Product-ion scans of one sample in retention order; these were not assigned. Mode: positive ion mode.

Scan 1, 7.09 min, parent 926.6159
peak_mz|Relative intensity
241.1043|7.6
295.1159|12.7
310.1382|5.9
336.1448|12.4
337.1464|3.9
338.1575|50.8
339.1609|10.9
342.1277|4.0
355.2804|3.9
365.1444|6.9
393.1771|3.3
394.1794|3.4
408.1617|4.7
422.1797|94.6
423.1820|23.4
424.1841|4.0
440.1894|9.3
478.2049|10.0
594.3255|100.0
595.3289|28.8
596.3282|7.4

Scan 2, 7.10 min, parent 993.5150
peak_mz|Relative intensity
138.0522|6.1
176.0683|4.3
182.0860|3.9
198.0502|3.9
222.0783|4.5
241.1050|11.3
244.0608|4.9
295.1131|12.8
336.1429|14.3
337.1514|5.6
338.1565|44.6
339.1572|11.5
340.1603|4.1
365.1432|4.2
392.1612|4.7
393.1762|4.1
422.1791|100.0
423.1815|27.1
440.1880|11.1
441.2008|8.2
478.2018|18.7
479.2150|4.8
594.3250|75.0
595.3285|36.8
596.3291|10.3
597.3311|4.0
662.3085|5.8
993.5071|4.0

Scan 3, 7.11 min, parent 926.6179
peak_mz|Relative intensity
222.0741|3.6
223.0920|3.4
241.1053|7.1
295.1152|13.1
310.1369|4.9
336.1425|7.2
338.1577|33.2
339.1605|8.8
342.1278|4.7
365.1452|6.8
406.1819|3.1
422.1799|65.4
423.1825|14.5
424.1841|4.5
440.1899|8.1
478.2053|26.7
479.2097|5.7
594.3248|100.0
595.3267|32.7
596.3308|6.7

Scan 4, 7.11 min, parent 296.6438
peak_mz|Relative intensity
95.0861|54.5
113.1373|53.4
125.0026|43.2
137.1353|55.7
142.9527|46.6
151.1140|59.1
158.0173|47.7
159.0372|44.3
170.1119|44.3
172.0256|44.3
180.9725|44.3
182.0441|50.0
183.1127|52.3
183.1343|43.2
220.0746|67.0
221.0726|45.5
221.0963|56.8
223.1080|44.3
226.0392|48.9
229.0902|69.3
230.0698|45.5
233.0804|54.5
239.0464|48.9
242.0981|100.0
254.0295|45.5
278.9131|44.3
279.2323|86.4
281.2482|86.4

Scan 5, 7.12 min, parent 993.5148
peak_mz|Relative intensity
222.0701|8.5
223.0947|7.7
241.1009|12.4
295.1124|15.4
310.1362|12.2
336.1406|9.8
338.1570|30.6
339.1628|15.1
365.1418|14.5
394.1756|6.9
406.1780|11.4
408.1630|8.3
422.1774|82.6
423.1817|40.9
440.1857|7.1
441.1955|11.0
444.1577|8.6
455.1749|6.9
478.2058|29.4
479.2102|9.2
576.3159|9.9
577.3144|7.8
592.2805|6.5
594.3231|100.0
595.3263|35.3
596.3328|10.8
616.2969|6.1
666.3643|6.7

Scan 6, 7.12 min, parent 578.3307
peak_mz|Relative intensity
96.0687|8.9
129.0945|8.2
154.0838|8.0
155.1086|8.7
177.0683|8.9
178.1800|9.3
222.1541|8.7
225.1663|7.8
229.1272|9.3
241.1036|12.8
277.1509|10.7
289.1196|7.7
295.1147|11.9
321.9529|8.7
336.1601|8.2
338.1604|43.8
338.2251|10.5
339.1577|15.3
355.2831|22.6
392.1835|8.6
404.2719|9.4
422.1789|11.6
425.1727|8.0
427.2271|7.8
429.2186|18.4
557.3441|13.4
576.3168|100.0
578.3290|61.9

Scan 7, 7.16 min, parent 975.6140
peak_mz|Relative intensity
167.0703|3.8
176.0646|7.2
241.1006|11.0
295.1124|9.7
315.1044|4.3
336.1412|6.5
338.1556|27.0
339.1535|5.5
350.2657|4.4
365.1400|9.0
392.1901|5.7
393.1773|5.8
399.1261|4.3
404.1639|4.0
422.1767|34.1
423.1822|9.5
440.1828|6.6
455.1731|4.4
478.2042|92.6
479.2101|22.4
493.2433|4.0
576.3118|12.5
578.3220|4.8
590.3359|4.1
594.3235|100.0
595.3292|40.4
596.3350|8.7
624.4029|4.1

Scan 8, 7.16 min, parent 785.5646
peak_mz|Relative intensity
139.1002|5.3
153.0679|5.1
166.0839|4.9
167.0806|6.6
195.0826|6.2
207.0618|5.1
222.1049|6.8
223.1133|5.5
227.1238|4.9
231.1398|5.7
273.1825|6.4
279.0728|7.1
299.1274|4.8
310.1740|6.1
319.0561|6.2
330.1287|4.9
331.1819|4.9
341.1660|6.1
348.9074|5.2
355.2776|10.9
387.2629|5.7
404.2780|100.0
405.2809|28.4
409.2173|4.8
422.1782|16.7
449.2709|5.2
465.2216|4.8
519.2142|6.2

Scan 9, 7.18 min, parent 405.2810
peak_mz|Relative intensity
55.9988|6.5
91.0541|4.6
158.0299|5.4
166.0827|25.3
167.0825|6.2
168.1732|4.8
175.0826|4.6
176.0690|7.9
191.0727|4.8
195.1189|5.3
204.1083|5.7
208.9939|5.6
213.0967|6.7
219.1121|4.5
222.1064|11.0
223.1105|4.8
236.2606|5.1
270.8880|4.9
291.2083|5.3
321.2384|5.6
366.0854|5.4
379.2211|4.9
385.3189|7.6
389.2161|4.6
395.2232|4.6
399.3768|6.0
403.2509|9.0
405.2811|100.0

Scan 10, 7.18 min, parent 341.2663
peak_mz|Relative intensity
138.9336|10.9
139.0014|7.6
151.1411|7.1
161.1350|7.8
179.1112|9.8
196.1795|6.9
211.1498|5.3
245.1534|8.2
247.0925|8.2
251.1985|8.2
280.0779|6.7
306.2502|11.8
313.1644|9.1
320.2305|6.6
339.1168|5.8
339.3076|8.9
341.2652|100.0

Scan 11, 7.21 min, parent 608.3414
peak_mz|Relative intensity
139.0346|5.0
147.0004|6.3
183.1103|4.7
200.2480|5.7
220.1830|4.6
237.1100|5.2
255.1207|12.7
309.1358|19.7
319.1630|5.0
323.2294|4.6
332.2153|6.3
350.1522|6.8
352.1690|16.4
353.1793|11.4
354.1882|4.6
383.1499|4.6
406.1885|10.0
446.2082|5.2
474.2419|5.1
491.2875|5.3
492.2196|100.0
493.2236|42.5
494.1813|4.7
494.2185|6.2
580.4307|4.8
591.3312|5.1
606.4276|5.2
608.3406|88.6

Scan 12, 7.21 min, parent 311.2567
peak_mz|Relative intensity
95.0862|7.9
123.1162|7.2
164.1684|7.3
186.0251|6.5
195.1180|5.8
195.9595|6.8
198.0883|8.9
201.0236|6.8
203.0350|6.1
223.1700|6.6
248.9042|7.3
260.2148|7.0
261.2174|6.8
265.0562|6.3
279.0151|10.0
283.1542|7.9
284.1498|7.2
292.1466|11.0
309.1382|8.0
309.2042|47.2
309.2744|5.8
311.2565|100.0

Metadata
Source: Cyanobacteria
Acquired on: maXis
Preparation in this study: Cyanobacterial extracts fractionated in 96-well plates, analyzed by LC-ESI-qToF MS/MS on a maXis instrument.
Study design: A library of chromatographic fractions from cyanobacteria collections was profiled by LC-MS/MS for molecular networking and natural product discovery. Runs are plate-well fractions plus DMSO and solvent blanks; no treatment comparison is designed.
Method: LC-ESI-qToF MS/MS, maXis
Project: Cyanobacteria
Accession: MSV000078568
